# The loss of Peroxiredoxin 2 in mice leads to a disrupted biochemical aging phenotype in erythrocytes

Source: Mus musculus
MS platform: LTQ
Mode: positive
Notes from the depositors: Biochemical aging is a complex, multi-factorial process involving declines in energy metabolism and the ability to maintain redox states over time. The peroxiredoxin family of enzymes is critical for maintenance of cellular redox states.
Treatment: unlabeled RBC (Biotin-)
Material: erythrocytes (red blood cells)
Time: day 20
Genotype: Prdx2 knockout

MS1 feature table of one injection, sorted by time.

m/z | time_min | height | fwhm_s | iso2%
590.1 | 5.93 | 1.1e4 | 2 | -
547.5 | 5.94 | 3.5e4 | 2 | -
824.5 | 5.94 | 3.0e4 | 3 | -
837.6 | 5.94 | 2.1e4 | 5 | -
643.0 | 5.94 | 2.1e4 | 3 | -
854.7 | 5.94 | 1.9e4 | 3 | -
143.2 | 5.94 | 1.3e4 | 3 | -
794.3 | 5.94 | 1.2e4 | 2 | -
514.2 | 5.94 | 1.1e4 | 2 | -
381.5 | 5.95 | 1.4e4 | 4 | -
433.3 | 5.95 | 2.7e4 | 3 | -
822.5 | 5.95 | 2.2e4 | 3 | -
849.6 | 5.95 | 2.1e4 | 3 | -
447.3 | 5.95 | 1.9e4 | 3 | -
305.2 | 5.95 | 1.6e4 | 3 | -
858.7 | 5.95 | 1.5e4 | 2 | -
315.1 | 5.95 | 1.5e4 | 7 | -
838.4 | 5.96 | 2.2e4 | 4 | -
662.5 | 5.96 | 1.8e4 | 2 | -
306.5 | 5.96 | 1.4e4 | 2 | -
335.4 | 5.96 | 1.4e4 | 3 | -
645.4 | 5.96 | 1.1e4 | 4 | -
384.2 | 5.97 | 7.7e4 | 3 | -
546.2 | 5.97 | 3.5e4 | 3 | -
425.7 | 5.97 | 3.2e4 | 3 | -
434.6 | 5.97 | 1.8e4 | 3 | -
664.5 | 5.97 | 1.8e4 | 2 | -
386.1 | 5.97 | 1.7e4 | 3 | -
475.3 | 5.97 | 1.3e4 | 4 | -
835.6 | 5.97 | 8.4e4 | 5 | -
338.4 | 5.98 | 8.8e4 | 2 | -
829.4 | 5.98 | 5.8e4 | 2 | -
456.1 | 5.98 | 4.9e4 | 5 | -
524.8 | 5.98 | 3.5e4 | 6 | -
482.3 | 5.98 | 2.1e4 | 4 | -
269.3 | 5.98 | 1.7e4 | 11 | -
716.3 | 5.99 | 7.9e4 | 6 | -
414.3 | 5.99 | 5.5e4 | 2 | -
467.9 | 5.99 | 4.2e4 | 4 | -
525.3 | 5.99 | 2.6e4 | 3 | -
611.9 | 5.99 | 1.9e4 | 3 | -
544.0 | 5.99 | 1.7e4 | 3 | -
621.5 | 5.99 | 8.3e4 | 2 | -
833.6 | 5.99 | 6.7e4 | 5 | -
701.5 | 5.99 | 6.3e4 | 4 | -
793.6 | 5.99 | 4.2e4 | 3 | -
753.2 | 5.99 | 4.0e4 | 2 | -
855.9 | 5.99 | 3.3e4 | 5 | -
841.4 | 5.99 | 2.6e4 | 6 | -
570.4 | 5.99 | 2.1e4 | 4 | -
651.1 | 5.99 | 1.4e4 | 4 | -
590.6 | 5.99 | 1.3e4 | 8 | -
799.3 | 6.00 | 7.9e4 | 2 | -
705.5 | 6.00 | 7.2e4 | 3 | -
774.5 | 6.00 | 2.9e4 | 2 | -
860.2 | 6.00 | 2.3e4 | 5 | -
723.6 | 6.00 | 2.2e4 | 7 | -
730.8 | 6.01 | 8.8e4 | 2 | -
413.7 | 6.01 | 8.4e4 | 2 | -
790.7 | 6.01 | 8.2e4 | 3 | -
873.4 | 6.01 | 7.3e4 | 3 | -
796.7 | 6.01 | 6.0e4 | 2 | -
836.2 | 6.01 | 5.8e4 | 3 | -
529.2 | 6.01 | 5.6e4 | 2 | -
743.5 | 6.01 | 4.1e4 | 3 | -
862.8 | 6.01 | 2.2e4 | 4 | -
481.8 | 6.01 | 1.3e4 | 5 | -
817.5 | 6.02 | 6.6e4 | 6 | -
181.2 | 6.02 | 3.0e4 | 2 | -
533.5 | 6.02 | 2.7e4 | 6 | -
954.9 | 6.02 | 2.4e4 | 5 | -
847.2 | 6.02 | 1.4e4 | 5 | -
792.4 | 6.02 | 9.0e4 | 6 | -
273.3 | 6.02 | 5.6e4 | 2 | -
524.0 | 6.02 | 5.6e4 | 3 | -
459.2 | 6.02 | 4.6e4 | 5 | -
591.3 | 6.02 | 3.2e4 | 3 | -
415.2 | 6.02 | 2.5e4 | 4 | -
740.1 | 6.02 | 2.4e4 | 3 | -
310.2 | 6.02 | 1.9e4 | 4 | -
440.0 | 6.03 | 6.6e4 | 2 | -
925.8 | 6.03 | 3.0e4 | 7 | -
331.2 | 6.03 | 2.4e4 | 3 | -
506.5 | 6.03 | 2.3e4 | 4 | -
194.1 | 6.03 | 2.3e4 | 3 | -
592.5 | 6.03 | 2.0e4 | 2 | -
734.9 | 6.03 | 1.4e4 | 5 | -
484.8 | 6.03 | 1.3e4 | 3 | -
838.8 | 6.04 | 6.8e4 | 2 | -
416.4 | 6.04 | 4.8e4 | 3 | -
845.2 | 6.04 | 4.5e4 | 3 | -
375.3 | 6.04 | 4.1e4 | 2 | -
432.5 | 6.04 | 3.7e4 | 2 | -
523.7 | 6.04 | 3.4e4 | 3 | -
447.4 | 6.04 | 2.0e4 | 4 | -
327.2 | 6.04 | 1.9e4 | 7 | -
548.3 | 6.04 | 1.8e4 | 2 | -
388.2 | 6.04 | 1.7e4 | 5 | -
315.0 | 6.04 | 1.4e4 | 3 | -
871.6 | 6.04 | 1.4e4 | 6 | -
